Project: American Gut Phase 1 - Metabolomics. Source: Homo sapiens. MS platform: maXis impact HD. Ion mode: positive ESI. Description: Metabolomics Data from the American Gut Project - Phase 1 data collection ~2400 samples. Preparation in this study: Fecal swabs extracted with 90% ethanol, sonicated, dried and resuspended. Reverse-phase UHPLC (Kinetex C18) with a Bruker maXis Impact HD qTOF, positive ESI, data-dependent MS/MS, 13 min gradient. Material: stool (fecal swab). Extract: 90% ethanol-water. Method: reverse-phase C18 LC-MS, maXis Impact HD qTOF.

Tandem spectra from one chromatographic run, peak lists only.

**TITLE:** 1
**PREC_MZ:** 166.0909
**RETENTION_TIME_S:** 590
peak  质荷比  相对强度
1  83.0598  0.07
2  84.0408  0.03
3  107.0469  0.02
4  123.0818  0.06
5  124.0857  1.00
6  125.0723  0.08
7  125.0881  0.09
8  136.0838  0.03
9  148.0915  0.02
10  149.0876  0.02
END

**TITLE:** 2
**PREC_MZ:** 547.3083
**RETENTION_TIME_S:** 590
peak  质荷比  相对强度
1  109.0703  0.09
2  124.9399  0.09
3  410.2473  0.10
4  434.9592  0.08
5  479.3274  1.00
6  480.3225  0.31
7  481.3198  0.08
8  519.6879  0.11
9  545.3735  0.27
10  547.3100  0.36
END

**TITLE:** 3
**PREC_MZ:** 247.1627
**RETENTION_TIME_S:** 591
peak  质荷比  相对强度
1  121.0799  0.05
2  124.0856  1.00
3  125.0856  0.13
4  148.0861  0.10
5  189.1132  0.04
6  190.1575  0.03
7  202.1349  0.04
8  203.1522  0.04
9  206.1393  0.11
10  247.1604  0.11
END

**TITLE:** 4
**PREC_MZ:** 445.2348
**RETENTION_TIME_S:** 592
peak  质荷比  相对强度
1  168.0434  0.09
2  175.0311  0.11
3  216.9213  0.09
4  220.0091  0.09
5  308.9479  0.11
6  318.9991  0.09
7  442.2765  0.10
8  443.2596  0.10
9  443.3345  0.73
10  445.2404  1.00
END

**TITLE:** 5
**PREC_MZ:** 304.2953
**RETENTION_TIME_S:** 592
peak  质荷比  相对强度
1  87.9778  0.46
2  88.0756  0.41
3  101.0696  0.77
4  165.0162  0.49
5  168.0354  0.68
6  170.0259  1.00
7  190.0192  0.65
8  235.1040  0.45
9  246.1181  0.55
10  257.9872  0.45
END

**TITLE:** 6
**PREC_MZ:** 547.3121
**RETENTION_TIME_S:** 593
peak  质荷比  相对强度
1  148.0480  0.05
2  168.0478  0.05
3  211.0685  0.06
4  226.9510  0.10
5  479.3218  1.00
6  480.3335  0.31
7  500.9401  0.05
8  545.3534  0.17
9  545.3884  0.18
10  547.3138  0.23
END

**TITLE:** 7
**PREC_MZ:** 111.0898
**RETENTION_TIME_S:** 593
peak  质荷比  相对强度
1  93.0456  0.06
2  111.0911  1.00
END

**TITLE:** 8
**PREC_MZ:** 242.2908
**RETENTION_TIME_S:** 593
peak  质荷比  相对强度
1  85.1012  1.00
2  158.0398  0.22
3  160.0936  0.16
4  175.0361  0.33
5  184.8847  0.29
END

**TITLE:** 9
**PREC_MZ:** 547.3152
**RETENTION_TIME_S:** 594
peak  质荷比  相对强度
1  89.0576  0.07
2  117.0896  0.07
3  233.0215  0.11
4  308.2517  0.07
5  311.1349  0.09
6  341.2108  0.08
7  402.9096  0.07
8  479.3214  1.00
9  480.3281  0.26
10  545.3644  0.25
END

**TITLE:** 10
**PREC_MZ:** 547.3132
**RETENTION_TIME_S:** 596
peak  质荷比  相对强度
1  187.1118  0.06
2  237.9775  0.05
3  258.9417  0.09
4  289.6913  0.05
5  298.9913  0.08
6  479.3262  1.00
7  480.3184  0.22
8  481.3321  0.05
9  545.3716  0.10
10  547.3152  0.26
END

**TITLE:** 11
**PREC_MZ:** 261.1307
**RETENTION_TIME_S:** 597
peak  质荷比  相对强度
1  90.9750  0.18
2  125.0308  0.04
3  146.0580  0.05
4  149.0561  0.04
5  169.0416  0.06
6  175.0649  0.04
7  176.0592  0.06
8  240.2744  0.06
9  245.1526  0.04
10  261.1314  1.00
END

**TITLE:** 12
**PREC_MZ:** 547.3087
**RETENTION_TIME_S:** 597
peak  质荷比  相对强度
1  90.9773  0.05
2  124.9395  0.09
3  147.0064  0.07
4  233.0278  0.05
5  311.1334  0.07
6  479.3255  1.00
7  480.3232  0.15
8  481.3197  0.05
9  544.4025  0.08
10  545.3664  0.12
END

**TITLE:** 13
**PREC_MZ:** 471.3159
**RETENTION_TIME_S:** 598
peak  质荷比  相对强度
1  103.9490  0.51
2  135.0009  0.53
3  184.9767  0.53
4  212.0870  0.72
5  233.9107  0.74
6  236.9959  0.51
7  273.2565  1.00
8  302.9715  0.57
9  304.0544  0.51
10  468.5414  0.53
END

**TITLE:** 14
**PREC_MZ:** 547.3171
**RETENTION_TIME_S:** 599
peak  质荷比  相对强度
1  144.9910  0.07
2  162.9945  0.09
3  186.9982  0.11
4  243.9132  0.07
5  479.2665  0.07
6  479.3245  1.00
7  480.3248  0.74
8  481.3460  0.14
9  545.3686  0.12
10  547.3115  0.21
END

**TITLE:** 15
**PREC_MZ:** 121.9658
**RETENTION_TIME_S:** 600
peak  质荷比  相对强度
1  88.0206  0.08
2  121.9666  1.00
END

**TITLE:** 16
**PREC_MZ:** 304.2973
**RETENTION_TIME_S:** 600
peak  质荷比  相对强度
1  80.9485  0.11
2  104.0135  0.13
3  147.0155  0.10
4  167.0050  0.12
5  168.0433  0.23
6  170.0332  0.17
7  190.0173  0.29
8  212.2324  0.18
9  260.2378  0.12
10  304.2982  1.00
END

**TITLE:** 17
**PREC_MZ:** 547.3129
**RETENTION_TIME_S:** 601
peak  质荷比  相对强度
1  124.9379  0.08
2  209.0249  0.04
3  376.9551  0.05
4  478.5269  0.06
5  479.3246  1.00
6  480.3331  0.34
7  481.3389  0.05
8  545.3249  0.06
9  545.3577  0.10
10  547.3105  0.20
END

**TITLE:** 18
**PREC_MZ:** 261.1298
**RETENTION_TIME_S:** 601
peak  质荷比  相对强度
1  90.9754  0.27
2  120.0839  0.08
3  121.1031  0.08
4  147.0819  0.06
5  150.0635  0.06
6  158.9683  0.09
7  175.0624  0.06
8  192.0140  0.08
9  233.9052  0.07
10  261.1278  1.00
END

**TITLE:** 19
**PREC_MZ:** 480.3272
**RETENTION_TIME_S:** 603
peak  质荷比  相对强度
1  98.9840  0.20
2  124.9351  0.11
3  142.9488  0.14
4  148.0054  0.06
5  217.0434  0.08
6  267.1386  0.06
7  311.1322  0.37
8  312.2389  0.08
9  361.2371  0.07
10  480.3273  1.00
END

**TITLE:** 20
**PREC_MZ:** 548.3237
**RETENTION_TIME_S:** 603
peak  质荷比  相对强度
1  90.9769  0.06
2  281.2990  0.07
3  311.1413  0.10
4  432.2751  0.06
5  479.3213  1.00
6  480.3269  0.27
7  481.3254  0.12
8  510.9966  0.06
9  545.3742  0.10
10  548.3155  0.12
END

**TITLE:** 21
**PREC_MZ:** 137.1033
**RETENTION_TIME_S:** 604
peak  质荷比  相对强度
1  93.0730  0.09
2  97.0765  0.05
3  109.0780  0.06
4  122.0826  0.05
5  135.0546  0.06
6  137.1067  1.00
END

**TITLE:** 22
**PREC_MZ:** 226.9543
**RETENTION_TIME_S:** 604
peak  质荷比  相对强度
1  87.9787  0.03
2  90.9766  1.00
3  91.0759  0.03
4  101.0699  0.03
5  143.0004  0.05
6  158.9634  0.36
7  184.2019  0.03
8  184.9801  0.03
END

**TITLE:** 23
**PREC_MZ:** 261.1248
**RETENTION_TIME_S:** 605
peak  质荷比  相对强度
1  90.9742  1.00
2  126.0246  0.57
3  135.1095  0.41
4  137.0835  0.27
5  146.0669  0.27
6  175.0603  0.30
7  178.0997  0.33
8  204.0190  0.37
9  206.1174  0.29
10  220.1643  0.26
END

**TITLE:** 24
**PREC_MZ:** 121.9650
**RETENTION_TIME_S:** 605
peak  质荷比  相对强度
1  82.0646  0.15
2  121.9635  1.00
END

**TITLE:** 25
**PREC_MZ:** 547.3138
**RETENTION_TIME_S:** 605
peak  质荷比  相对强度
1  124.9367  0.07
2  176.0619  0.06
3  216.9377  0.07
4  311.1368  0.10
5  479.3213  1.00
6  480.3198  0.35
7  481.1841  0.07
8  545.3739  0.05
9  545.5017  0.22
10  547.3119  0.31
END

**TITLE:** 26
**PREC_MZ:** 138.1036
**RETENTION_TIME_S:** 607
peak  质荷比  相对强度
1  97.0775  0.08
2  121.0653  0.04
3  122.0822  0.05
4  138.1021  1.00
END

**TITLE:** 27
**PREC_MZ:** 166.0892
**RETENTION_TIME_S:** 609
peak  质荷比  相对强度
1  83.0582  0.02
2  84.0640  0.04
3  85.0390  0.03
4  107.0593  0.03
5  123.0763  0.07
6  124.0863  1.00
7  125.0749  0.14
8  148.0879  0.07
9  149.0802  0.03
10  161.9211  0.03
END

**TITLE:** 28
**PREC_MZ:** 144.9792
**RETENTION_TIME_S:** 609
peak  质荷比  相对强度
1  104.0435  0.02
2  121.9652  1.00
3  123.9679  0.02
4  131.9607  0.25
5  144.9810  0.32
END

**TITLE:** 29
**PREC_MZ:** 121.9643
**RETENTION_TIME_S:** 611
peak  质荷比  相对强度
1  92.9301  0.08
2  95.0579  0.06
3  121.9649  1.00
END

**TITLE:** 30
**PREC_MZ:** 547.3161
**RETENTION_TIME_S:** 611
peak  质荷比  相对强度
1  133.0682  0.06
2  147.0099  0.07
3  313.1717  0.05
4  479.3265  1.00
5  480.3248  0.25
6  481.3499  0.07
7  482.3309  0.05
8  501.5513  0.06
9  529.0385  0.05
10  545.3716  0.22
END

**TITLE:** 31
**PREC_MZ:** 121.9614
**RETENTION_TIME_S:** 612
peak  质荷比  相对强度
1  121.0728  0.08
2  121.9647  1.00
3  122.0169  0.05
4  122.0694  0.19
5  122.0979  0.22
END

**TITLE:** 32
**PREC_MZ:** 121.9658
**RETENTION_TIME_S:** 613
peak  质荷比  相对强度
1  82.0634  0.03
2  121.9654  1.00
END

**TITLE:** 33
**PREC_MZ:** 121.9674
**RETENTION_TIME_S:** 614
peak  质荷比  相对强度
1  80.9362  0.07
2  121.9648  1.00
END

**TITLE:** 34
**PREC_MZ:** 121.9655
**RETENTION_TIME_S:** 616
peak  质荷比  相对强度
1  82.0657  0.07
2  83.0605  0.09
3  94.0377  0.04
4  103.9489  0.07
5  106.0705  0.05
6  121.9654  1.00
END

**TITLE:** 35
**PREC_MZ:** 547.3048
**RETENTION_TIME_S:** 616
peak  质荷比  相对强度
1  121.1065  0.07
2  174.9500  0.06
3  254.0503  0.06
4  329.2964  0.07
5  430.8617  0.07
6  479.3229  1.00
7  480.2869  0.06
8  480.3246  0.15
9  543.7964  0.06
10  545.3978  0.14
END

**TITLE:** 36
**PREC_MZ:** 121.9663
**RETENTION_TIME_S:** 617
peak  质荷比  相对强度
1  83.0570  0.08
2  94.0623  0.10
3  121.9647  1.00
END

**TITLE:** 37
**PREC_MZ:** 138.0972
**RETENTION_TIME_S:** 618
peak  质荷比  相对强度
1  98.0724  0.06
2  120.0773  0.09
3  138.1010  1.00
END

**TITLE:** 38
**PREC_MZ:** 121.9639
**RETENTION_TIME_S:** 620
peak  质荷比  相对强度
1  121.0761  0.07
2  121.9649  1.00
3  122.0703  0.10
4  122.0959  0.16
END

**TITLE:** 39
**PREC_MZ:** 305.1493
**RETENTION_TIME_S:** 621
peak  质荷比  相对强度
1  92.0565  0.25
2  105.0080  0.23
3  168.0303  0.43
4  170.0258  0.86
5  189.9924  0.24
6  190.0201  1.00
7  212.2392  0.94
8  212.2651  0.35
9  259.0007  0.24
10  289.0793  0.23
END

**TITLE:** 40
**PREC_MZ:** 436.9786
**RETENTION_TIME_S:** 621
peak  质荷比  相对强度
1  98.9838  1.00
2  116.9927  0.06
3  162.9966  0.12
4  190.0178  0.05
5  195.0156  0.04
6  230.9774  0.05
7  232.9961  0.04
8  235.2237  0.04
9  267.1696  0.07
10  435.2181  0.05
END

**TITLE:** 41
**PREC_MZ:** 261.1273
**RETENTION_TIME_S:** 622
peak  质荷比  相对强度
1  90.9751  0.08
2  126.0306  0.14
3  134.9986  0.07
4  147.0697  0.06
5  261.1284  1.00
END

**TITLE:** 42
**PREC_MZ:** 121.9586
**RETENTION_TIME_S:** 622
peak  质荷比  相对强度
1  121.0722  0.06
2  121.9652  1.00
3  122.0696  0.09
4  122.0952  0.21
END

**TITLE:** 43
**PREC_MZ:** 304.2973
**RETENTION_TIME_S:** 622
peak  质荷比  相对强度
1  87.9762  0.22
2  147.0193  0.16
3  170.0287  0.16
4  190.0200  0.39
5  232.0260  0.16
6  235.9232  0.16
7  260.9712  0.11
8  287.1585  0.14
9  302.3020  0.14
10  304.3013  1.00
END

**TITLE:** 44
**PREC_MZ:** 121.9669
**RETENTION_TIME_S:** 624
peak  质荷比  相对强度
1  107.0675  0.04
2  121.9649  1.00
END

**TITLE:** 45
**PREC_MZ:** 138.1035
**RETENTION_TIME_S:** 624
peak  质荷比  相对强度
1  98.0587  0.05
2  106.0494  0.07
3  121.0713  0.13
4  122.0725  0.10
5  138.1025  1.00
END

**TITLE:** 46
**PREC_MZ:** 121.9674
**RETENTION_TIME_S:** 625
peak  质荷比  相对强度
1  83.0587  0.03
2  103.9534  0.03
3  121.9645  1.00
END

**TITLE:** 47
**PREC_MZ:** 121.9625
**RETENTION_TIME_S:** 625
peak  质荷比  相对强度
1  121.0356  0.08
2  121.0750  0.05
3  121.9648  1.00
4  122.0690  0.08
5  122.0930  0.12
END

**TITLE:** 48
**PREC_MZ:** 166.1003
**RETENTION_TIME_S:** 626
peak  质荷比  相对强度
1  80.9485  0.04
2  82.0658  0.04
3  83.0595  0.05
4  84.0430  0.07
5  123.9786  0.05
6  124.0625  0.04
7  124.0854  1.00
8  125.0851  0.13
9  148.0847  0.06
10  151.0072  0.05
END

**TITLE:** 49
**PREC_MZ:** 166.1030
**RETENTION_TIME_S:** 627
peak  质荷比  相对强度
1  84.0457  0.09
2  84.0657  0.04
3  107.0620  0.04
4  109.0046  0.06
5  109.0748  0.03
6  123.0769  0.04
7  124.0874  1.00
8  125.0858  0.05
9  128.8800  0.04
10  149.0866  0.02
END

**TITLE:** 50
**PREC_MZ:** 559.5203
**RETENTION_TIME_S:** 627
peak  质荷比  相对强度
1  90.9754  0.06
2  98.9818  0.08
3  124.0841  0.08
4  226.9473  0.06
5  352.8980  0.07
6  353.7897  0.05
7  389.0052  0.05
8  448.8539  0.05
9  557.3543  0.06
10  559.5157  1.00
END

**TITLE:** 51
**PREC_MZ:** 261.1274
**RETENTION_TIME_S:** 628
peak  质荷比  相对强度
1  90.9790  0.06
2  126.0292  0.13
3  176.0661  0.06
4  191.0300  0.04
5  201.0707  0.07
6  218.9933  0.06
7  233.0805  0.06
8  238.0029  0.06
9  261.1308  1.00
END

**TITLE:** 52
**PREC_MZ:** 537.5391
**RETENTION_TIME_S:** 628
peak  质荷比  相对强度
1  233.0255  0.13
2  254.2520  0.10
3  258.0190  0.09
4  281.2957  0.34
5  282.2784  1.00
6  283.2818  0.21
7  299.3048  0.14
8  310.3234  0.10
9  468.9833  0.07
10  537.5331  0.77
END

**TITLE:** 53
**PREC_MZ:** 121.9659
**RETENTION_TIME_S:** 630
peak  质荷比  相对强度
1  94.0628  0.09
2  105.0708  0.09
3  121.9669  1.00
END

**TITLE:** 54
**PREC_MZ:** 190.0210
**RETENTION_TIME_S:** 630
peak  质荷比  相对强度
1  87.9775  0.42
2  104.0078  1.00
3  122.0597  0.10
4  130.0226  0.10
5  147.0130  0.20
6  147.0516  0.08
7  161.0828  0.07
8  165.9792  0.16
9  172.0821  0.07
10  173.1034  0.11
END
